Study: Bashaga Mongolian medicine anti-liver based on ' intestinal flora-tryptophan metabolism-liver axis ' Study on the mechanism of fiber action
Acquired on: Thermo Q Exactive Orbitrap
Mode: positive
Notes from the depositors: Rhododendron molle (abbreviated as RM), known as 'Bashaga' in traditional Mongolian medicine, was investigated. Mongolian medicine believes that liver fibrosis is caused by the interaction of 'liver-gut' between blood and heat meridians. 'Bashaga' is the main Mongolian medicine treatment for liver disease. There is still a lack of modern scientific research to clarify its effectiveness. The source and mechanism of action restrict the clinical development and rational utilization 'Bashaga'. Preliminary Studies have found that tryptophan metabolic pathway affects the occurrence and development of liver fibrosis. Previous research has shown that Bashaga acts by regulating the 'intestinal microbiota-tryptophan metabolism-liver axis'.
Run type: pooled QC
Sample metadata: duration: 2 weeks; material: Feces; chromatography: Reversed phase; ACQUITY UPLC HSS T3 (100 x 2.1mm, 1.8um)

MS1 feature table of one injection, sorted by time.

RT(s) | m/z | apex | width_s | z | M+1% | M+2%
648 | 443.3525 | 1.6e6 | 9 | - | - | -
648 | 527.3561 | 1.3e6 | 6 | - | - | -
648 | 435.8103 | 1.2e6 | 9 | 2 | 43 | -
648 | 363.2895 | 9.6e5 | 11 | - | - | -
648 | 135.1171 | 6.4e5 | 9 | - | - | -
648 | 149.1327 | 5.9e5 | 13 | - | - | -
648 | 602.4326 | 5.5e5 | 19 | - | - | -
648 | 163.1484 | 4.8e5 | 9 | - | - | -
648 | 464.3893 | 4.5e5 | 9 | - | - | -
648 | 388.2230 | 4.5e5 | 9 | - | - | -
648 | 737.5024 | 4.2e5 | 26 | - | - | -
648 | 721.3254 | 2.8e5 | 24 | - | - | -
648 | 447.3471 | 2.7e5 | 13 | - | - | -
648 | 431.1889 | 2.4e5 | 19 | - | - | -
650 | 575.4676 | 2.0e6 | 15 | - | - | -
650 | 282.2795 | 1.2e6 | 11 | - | - | -
650 | 130.1543 | 7.0e5 | 26 | - | - | -
650 | 112.0510 | 5.4e5 | 21 | - | - | -
650 | 438.2879 | 3.4e5 | 9 | - | - | -
650 | 109.5246 | 2.9e5 | 15 | - | - | -
650 | 100.0135 | 2.1e5 | 19 | - | - | -
652 | 421.3104 | 2.1e6 | 9 | - | - | -
652 | 439.3213 | 1.3e6 | 11 | - | - | -
652 | 425.3781 | 8.0e5 | 11 | - | - | -
652 | 110.5208 | 6.7e5 | 60 | - | - | -
652 | 101.0715 | 3.6e5 | 19 | - | - | -
652 | 389.2487 | 3.1e5 | 21 | - | - | -
652 | 675.4800 | 3.0e5 | 21 | - | - | -
652 | 465.8214 | 2.8e5 | 24 | - | - | -
652 | 764.5512 | 2.2e5 | 30 | - | - | -
652 | 161.9953 | 1.9e5 | 21 | - | - | -
652 | 190.0503 | 1.4e5 | 13 | - | - | -
655 | 444.1651 | 1.6e6 | 19 | - | - | -
655 | 442.1681 | 1.6e6 | 21 | - | - | -
655 | 399.3261 | 1.5e6 | 17 | - | - | -
655 | 584.4219 | 1.1e6 | 13 | 1 | 31 | -
655 | 307.2634 | 8.4e5 | 11 | - | - | -
655 | 363.1831 | 7.0e5 | 9 | - | - | -
655 | 165.0913 | 6.4e5 | 17 | - | - | -
655 | 382.3318 | 6.3e5 | 13 | - | - | -
655 | 446.1622 | 6.0e5 | 17 | - | - | -
655 | 607.4920 | 5.1e5 | 13 | - | - | -
655 | 441.3325 | 4.2e5 | 15 | - | - | -
655 | 513.4197 | 3.2e5 | 30 | - | - | -
657 | 399.3626 | 1.3e6 | 26 | 1 | 38 | -
657 | 740.5641 | 4.9e5 | 13 | 1 | 53 | -
657 | 401.3419 | 4.6e5 | 19 | - | - | -
657 | 533.3278 | 4.1e5 | 28 | 2 | 72 | -
657 | 498.2706 | 3.4e5 | 9 | - | - | -
659 | 296.2953 | 8.1e5 | 9 | - | - | -
659 | 365.3226 | 6.2e5 | 11 | - | - | -
659 | 718.5846 | 4.3e5 | 11 | - | - | -
659 | 457.3664 | 4.1e5 | 15 | - | - | -
661 | 200.2281 | 1.7e6 | 32 | - | - | -
661 | 281.2478 | 1.7e6 | 8 | - | - | -
661 | 130.1544 | 8.8e5 | 30 | - | - | -
661 | 201.2353 | 8.6e5 | 28 | - | - | -
661 | 473.3995 | 5.9e5 | 30 | - | - | -
661 | 381.3157 | 3.5e5 | 15 | - | - | -
661 | 400.3295 | 3.1e5 | 15 | - | - | -
661 | 558.3852 | 2.8e5 | 32 | - | - | -
663 | 370.3321 | 9.3e5 | 13 | - | - | -
663 | 247.1668 | 4.3e5 | 41 | - | - | -
663 | 330.3002 | 4.1e5 | 13 | - | - | -
663 | 429.3731 | 2.8e5 | 11 | - | - | -
665 | 501.3765 | 2.3e6 | 6 | - | - | -
665 | 315.2684 | 1.6e6 | 8 | - | - | -
665 | 629.4750 | 1.5e6 | 8 | - | - | -
665 | 191.1795 | 1.4e6 | 11 | - | - | -
665 | 229.1952 | 1.4e6 | 8 | - | - | -
665 | 233.1902 | 1.4e6 | 8 | - | - | -
665 | 643.4549 | 1.3e6 | 42 | - | - | -
665 | 219.1745 | 1.3e6 | 11 | - | - | -
665 | 205.1953 | 1.2e6 | 8 | - | - | -
665 | 215.1796 | 1.1e6 | 8 | - | - | -
665 | 441.3732 | 1.1e6 | 25 | 1 | 29 | -
665 | 245.2262 | 1.0e6 | 8 | - | - | -
665 | 133.1014 | 9.5e5 | 8 | - | - | -
665 | 611.4283 | 9.1e5 | 19 | - | - | -
665 | 631.4559 | 8.4e5 | 19 | - | - | -
665 | 633.5068 | 8.1e5 | 15 | 1 | 45 | -
665 | 201.1641 | 7.6e5 | 8 | - | - | -
665 | 163.1484 | 7.1e5 | 13 | - | - | -
665 | 147.1171 | 7.1e5 | 8 | - | - | -
665 | 709.5230 | 6.9e5 | 8 | - | - | -
665 | 476.4104 | 5.2e5 | 13 | - | - | -
665 | 629.4400 | 5.2e5 | 6 | - | - | -
665 | 435.4443 | 5.0e5 | 8 | - | - | -
665 | 687.4806 | 4.9e5 | 11 | 1 | 56 | -
665 | 675.4230 | 4.7e5 | 8 | - | - | -
665 | 123.1171 | 4.6e5 | 15 | - | - | -
665 | 121.1016 | 4.0e5 | 11 | - | - | -
665 | 504.4418 | 3.8e5 | 13 | - | - | -
665 | 609.5091 | 3.6e5 | 15 | - | - | -
665 | 533.4201 | 3.2e5 | 34 | - | - | -
665 | 473.3087 | 2.7e5 | 45 | - | - | -
665 | 670.4675 | 2.5e5 | 8 | - | - | -
667 | 193.1590 | 2.1e6 | 8 | - | - | -
667 | 452.3951 | 2.0e6 | 8 | - | - | -
667 | 457.3503 | 2.0e6 | 8 | - | - | -
